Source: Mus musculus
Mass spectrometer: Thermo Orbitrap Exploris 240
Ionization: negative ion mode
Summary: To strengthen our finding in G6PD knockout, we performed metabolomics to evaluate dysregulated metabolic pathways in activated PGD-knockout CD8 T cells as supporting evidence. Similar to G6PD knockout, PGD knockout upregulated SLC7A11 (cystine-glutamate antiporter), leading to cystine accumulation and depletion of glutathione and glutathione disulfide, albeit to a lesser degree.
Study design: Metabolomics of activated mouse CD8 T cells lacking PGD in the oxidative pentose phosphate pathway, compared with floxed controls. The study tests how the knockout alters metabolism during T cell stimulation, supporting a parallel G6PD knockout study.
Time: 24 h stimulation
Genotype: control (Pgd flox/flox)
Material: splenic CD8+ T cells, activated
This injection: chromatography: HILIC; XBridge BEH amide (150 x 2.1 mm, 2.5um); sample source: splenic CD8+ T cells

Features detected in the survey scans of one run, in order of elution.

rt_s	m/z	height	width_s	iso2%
836	314.880	2.1e5	9	-
836	278.950	1.1e5	12	-
836	274.872	1.0e5	11	-
836	236.903	6.9e4	17	-
836	356.860	3.6e4	9	-
838	125.900	3.7e5	7	-
840	114.936	1.6e5	107	-
840	127.897	7.7e4	85	-
840	475.989	5.4e4	14	-
840	399.993	4.5e4	15	-
841	123.902	5.6e5	14	-
841	244.059	4.1e5	9	-
841	228.064	1.3e5	8	-
841	378.011	1.3e5	12	-
841	425.145	1.3e5	8	-
841	463.101	8.7e4	8	-
841	122.985	5.6e4	8	-
841	362.037	4.6e4	12	-
841	561.079	3.5e4	8	-
842	294.994	1.2e5	27	-
842	191.015	6.5e4	11	-
842	182.059	6.1e4	9	-
842	191.014	5.9e4	21	-
842	278.047	5.3e4	9	-
844	155.002	3.7e5	25	-
845	125.900	3.8e5	36	-
845	121.030	3.3e5	28	-
845	346.985	8.3e4	15	-
845	271.116	5.9e4	14	-
846	212.835	6.4e4	55	-
849	123.902	5.3e5	8	-
849	198.983	1.1e5	44	-
849	214.833	6.9e4	52	-
851	194.947	7.3e5	17	-
851	176.936	4.3e5	10	-
851	247.843	6.3e4	31	-
851	245.845	5.7e4	34	-
851	223.798	3.5e4	26	-
852	78.959	5.7e5	9	-
852	194.906	3.0e5	11	-
852	372.969	4.8e4	18	-
854	314.881	2.8e5	14	-
854	334.880	8.6e4	14	-
854	258.950	6.6e4	20	-
854	236.879	5.7e4	102	-
854	238.877	5.3e4	84	-
855	252.924	3.5e5	19	-
855	314.906	8.7e4	17	-
855	276.895	5.6e4	14	-
855	374.846	3.9e4	14	-
857	111.009	5.5e5	10	-
857	155.002	3.6e5	8	-
857	234.914	2.8e5	19	-
857	172.958	2.1e5	23	-
857	312.891	1.5e5	16	-
857	356.860	4.3e4	14	-
858	123.902	4.8e5	10	-
858	330.902	1.1e5	16	-
858	274.872	7.4e4	16	-
860	194.906	4.2e5	11	-
860	156.991	1.8e5	5	-
860	195.906	5.6e4	18	-
860	272.883	5.3e4	18	-
860	236.988	4.8e4	20	-
860	191.015	4.4e4	9	-
864	172.958	3.0e5	20	-
864	154.947	4.1e4	28	-
868	114.980	3.3e5	8	-
868	313.138	4.0e4	10	-
870	192.958	2.6e5	8	-
870	116.935	6.3e4	91	-
872	236.861	4.2e5	8	-
873	252.893	4.2e5	7	-
873	160.949	3.6e5	11	-
875	158.970	7.1e5	9	-
878	123.902	5.3e5	16	-
878	78.959	3.8e5	13	-
880	270.935	8.5e4	37	-
880	95.980	4.7e4	85	-
881	232.903	1.0e5	45	-
885	112.986	2.9e5	37	-
885	196.945	7.0e4	35	-
885	156.984	3.7e4	22	-
885	188.903	3.5e4	34	-
887	212.957	5.4e5	14	-
887	160.949	3.9e5	13	-
887	292.924	1.8e5	32	-
887	125.900	1.8e5	5	-
887	150.947	7.0e4	34	-
887	232.893	5.9e4	34	-
887	314.839	3.5e4	30	-
888	227.694	6.0e4	11	-
888	132.868	5.1e4	67	-
888	274.903	3.7e4	34	-
890	216.994	1.4e5	36	-
890	232.911	3.7e4	33	-
891	330.880	3.7e5	30	-
891	116.960	2.1e5	40	-
891	352.866	1.5e5	25	-
891	137.996	1.5e5	33	-
